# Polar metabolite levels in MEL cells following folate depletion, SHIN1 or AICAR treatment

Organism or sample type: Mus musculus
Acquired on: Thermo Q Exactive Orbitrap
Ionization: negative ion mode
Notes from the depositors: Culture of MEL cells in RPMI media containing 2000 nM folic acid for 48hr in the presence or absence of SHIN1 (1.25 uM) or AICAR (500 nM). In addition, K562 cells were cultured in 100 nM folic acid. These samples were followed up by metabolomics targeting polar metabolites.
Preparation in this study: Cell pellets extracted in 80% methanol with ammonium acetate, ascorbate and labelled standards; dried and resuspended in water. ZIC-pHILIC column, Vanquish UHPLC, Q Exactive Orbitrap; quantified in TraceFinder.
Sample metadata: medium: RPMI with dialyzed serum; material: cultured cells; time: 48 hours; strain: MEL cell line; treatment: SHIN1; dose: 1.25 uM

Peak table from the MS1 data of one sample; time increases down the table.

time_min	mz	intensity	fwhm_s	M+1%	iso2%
11.92	186.964	9.9e4	16	-	-
11.92	300.913	9.6e4	9	-	-
11.92	322.971	9.4e4	14	-	-
11.92	266.981	8.2e4	11	-	-
11.92	639.137	8.1e4	11	-	-
11.92	148.967	7.6e4	16	-	-
11.92	251.004	6.7e4	18	-	-
11.92	275.088	6.6e4	11	-	-
11.92	611.080	6.5e4	11	-	-
11.92	289.000	6.4e4	9	-	-
11.92	313.949	6.0e4	11	-	-
11.96	209.975	7.6e5	16	-	-
11.96	110.970	4.4e5	14	-	-
11.96	221.938	3.7e5	11	-	-
11.96	348.916	3.3e5	16	17	-
11.96	269.942	3.1e5	16	-	-
11.96	462.082	3.0e5	21	-	-
11.96	88.991	2.6e5	11	-	-
11.96	290.946	2.3e5	16	-	-
11.96	138.987	1.8e5	16	-	-
11.96	211.971	1.7e5	16	-	-
11.96	299.915	1.7e5	11	-	-
11.96	616.150	1.5e5	14	-	-
11.96	323.966	1.4e5	9	-	-
11.96	334.022	1.4e5	16	-	-
11.96	212.969	1.3e5	16	-	-
11.96	304.060	1.3e5	14	-	-
11.96	293.533	1.2e5	14	-	-
11.96	272.088	1.2e5	14	-	-
11.96	226.932	1.1e5	9	-	-
11.96	314.945	1.1e5	16	-	-
11.96	289.996	9.6e4	9	-	-
11.96	149.954	9.3e4	11	-	-
11.96	649.099	7.5e4	11	-	-
11.96	131.998	7.2e4	11	-	-
11.96	88.993	6.6e4	11	-	-
11.96	114.984	6.1e4	9	-	-
12.00	103.003	9.6e5	14	-	-
12.00	287.953	6.2e5	16	-	-
12.00	366.927	4.0e5	18	16	-
12.00	289.948	2.6e5	16	18	-
12.00	269.014	2.2e5	21	-	-
12.00	337.060	1.9e5	25	-	-
12.00	454.074	1.7e5	16	-	-
12.00	271.938	1.7e5	14	-	-
12.00	272.935	1.1e5	16	-	-
12.00	125.035	1.1e5	202	-	-
12.00	365.930	1.0e5	16	-	-
12.00	347.920	9.8e4	14	-	-
12.00	333.046	9.6e4	14	-	-
12.00	309.069	8.4e4	9	-	-
12.00	192.961	8.0e4	14	-	-
12.00	315.046	7.9e4	21	-	-
12.03	247.057	2.5e5	14	-	-
12.03	308.978	2.3e5	25	-	-
12.03	261.072	1.7e5	14	-	-
12.03	709.115	1.5e5	11	-	-
12.03	594.925	1.1e5	9	-	-
12.03	275.017	1.1e5	14	-	-
12.03	554.123	9.3e4	11	-	-
12.03	235.009	6.1e4	18	-	-
12.07	204.015	9.0e5	11	6	-
12.07	293.051	2.5e5	21	-	-
12.07	217.035	2.1e5	18	-	-
12.07	558.038	1.9e5	11	36	-
12.07	306.076	1.4e5	32	-	-
12.07	376.052	1.4e5	28	-	-
12.07	229.046	8.9e4	11	-	-
12.07	160.025	8.8e4	30	-	-
12.07	203.019	7.8e4	16	-	-
12.07	309.046	7.6e4	18	-	-
12.07	349.041	7.3e4	16	-	-
12.11	518.956	3.0e5	12	26	-
12.11	138.970	2.4e5	12	-	-
12.11	258.974	2.3e5	12	-	-
12.11	118.942	1.7e5	12	-	-
12.11	252.914	1.3e5	9	-	-
12.11	395.027	7.9e4	14	-	-
12.11	192.015	6.8e4	14	-	-
12.11	282.952	6.5e4	9	-	-
12.11	232.046	6.1e4	12	-	-
12.15	493.945	9.1e5	12	30	-
12.15	347.025	6.7e5	16	17	-
12.15	246.025	6.6e5	14	-	-
12.15	252.959	5.8e5	16	-	-
12.15	496.987	4.8e5	14	12	-
12.15	336.049	4.7e5	12	-	-
12.15	85.029	4.1e5	9	-	-
12.15	442.016	3.5e5	14	12	-
12.15	111.020	3.4e5	16	-	-
12.15	343.993	2.8e5	9	-	-
12.15	98.956	2.7e5	12	-	-
12.15	522.940	2.3e5	14	-	-
12.15	302.966	2.1e5	9	-	-
12.15	434.025	1.9e5	9	-	-
12.15	318.046	1.8e5	28	-	-
12.15	174.937	1.7e5	9	-	-
12.15	602.900	1.7e5	9	-	-
12.15	505.431	1.5e5	12	43	-
12.15	391.018	1.5e5	9	-	-
12.15	74.994	1.2e5	92	-	-
12.15	482.924	1.1e5	12	-	-
12.15	260.966	1.0e5	12	-	-
12.15	158.925	8.7e4	14	-	-
12.15	500.958	8.7e4	7	-	-
12.15	320.977	8.6e4	9	-	-
12.15	98.967	8.2e4	69	-	-
12.15	434.087	7.2e4	12	-	-
12.15	397.949	7.2e4	9	-	-
12.15	746.918	7.1e4	12	-	-
12.15	274.056	6.2e4	21	-	-
12.19	288.987	4.4e5	12	-	-
12.19	392.903	3.9e5	12	11	8
12.19	526.910	2.6e5	18	33	-
12.19	90.971	2.2e5	46	-	-
12.19	323.028	1.9e5	14	-	-
12.19	211.001	1.5e5	21	-	-
12.19	520.906	1.3e5	14	-	-
12.19	436.955	1.1e5	12	-	-
12.19	264.951	1.1e5	39	-	-
12.19	191.089	7.9e4	21	-	-
12.19	542.927	7.4e4	12	-	-
12.19	304.031	6.6e4	14	-	-
12.19	359.988	6.0e4	14	-	-
12.23	168.990	4.8e5	16	-	-
12.23	87.008	4.7e5	9	-	-
12.23	191.010	4.5e5	14	-	-
12.23	421.959	2.2e5	14	31	-
12.23	259.022	1.8e5	16	-	-
12.23	217.016	1.5e5	16	-	-
12.23	144.980	1.4e5	14	-	-
12.23	191.007	1.4e5	16	-	-
12.23	391.032	1.4e5	12	-	-
12.23	346.041	9.5e4	19	-	-
12.23	379.032	9.2e4	14	-	-
12.23	214.986	8.9e4	14	-	-
12.23	844.931	7.7e4	9	-	-
12.23	253.462	7.5e4	14	-	-
12.23	565.157	6.8e4	12	-	-
12.23	270.025	6.8e4	49	-	-
12.27	96.969	7.7e5	12	-	-
12.27	212.989	6.9e5	16	-	-
12.27	293.996	6.0e5	23	-	-
12.27	88.988	5.8e5	26	-	-
12.27	230.999	5.0e5	16	9	13
12.27	85.029	4.7e5	9	-	-
12.27	314.015	3.3e5	19	13	-
12.27	335.042	2.3e5	16	-	-
12.27	407.027	2.0e5	16	-	-
12.27	126.988	1.1e5	16	-	-
12.27	213.001	1.1e5	16	-	-
12.27	312.949	7.7e4	14	-	-
12.27	363.034	7.6e4	12	-	-
12.30	371.974	5.6e5	23	-	-
12.30	231.014	4.9e5	19	10	-
12.30	191.011	3.7e5	26	-	-
12.30	360.970	3.3e5	21	-	-
12.30	215.019	2.5e5	21	-	-
12.30	449.951	7.7e4	19	-	-
12.30	316.067	7.3e4	23	-	-
12.30	398.955	7.0e4	14	-	-
12.30	182.993	6.3e4	21	-	-
12.30	252.981	6.1e4	14	-	-
12.34	360.057	9.6e5	23	15	-
12.34	450.948	3.5e5	19	19	-
12.34	191.012	3.0e5	12	-	-
12.34	125.024	1.0e5	74	-	-
12.38	205.035	9.6e4	16	-	-
12.38	171.030	7.0e4	16	-	-
12.38	333.579	6.1e4	12	-	-
12.42	604.070	3.0e5	14	15	-
12.42	368.999	2.7e5	16	-	-
12.42	249.025	1.1e5	14	-	-
12.42	204.051	8.5e4	14	-	-
12.42	301.531	6.6e4	12	-	-
12.42	154.014	6.4e4	19	-	-
12.42	388.052	6.3e4	26	-	-
12.46	361.041	3.2e5	16	8	-
12.46	176.527	2.6e5	12	-	-
12.46	252.468	2.4e5	16	-	-
12.46	248.041	2.3e5	14	-	-
12.46	402.011	2.2e5	16	-	-
12.46	376.043	1.8e5	14	-	-
12.46	521.956	1.4e5	16	-	-
12.48	503.945	9.5e5	14	26	12
12.50	260.474	3.1e5	14	20	-
12.50	291.035	2.6e5	35	12	-
12.50	358.041	1.3e5	26	-	-
12.50	525.925	9.3e4	14	35	-
12.50	233.030	9.1e4	16	-	-
12.50	377.047	7.8e4	19	-	-
12.50	286.056	7.6e4	19	-	-
12.50	492.961	7.1e4	9	-	-
12.50	247.046	6.1e4	37	-	-
12.54	175.024	6.1e5	16	6	-
12.54	127.003	3.4e5	21	-	-
12.54	274.020	2.7e5	16	9	-
12.54	247.009	1.3e5	16	-	-
12.54	230.030	1.2e5	16	37	-
12.54	186.040	1.0e5	23	-	-
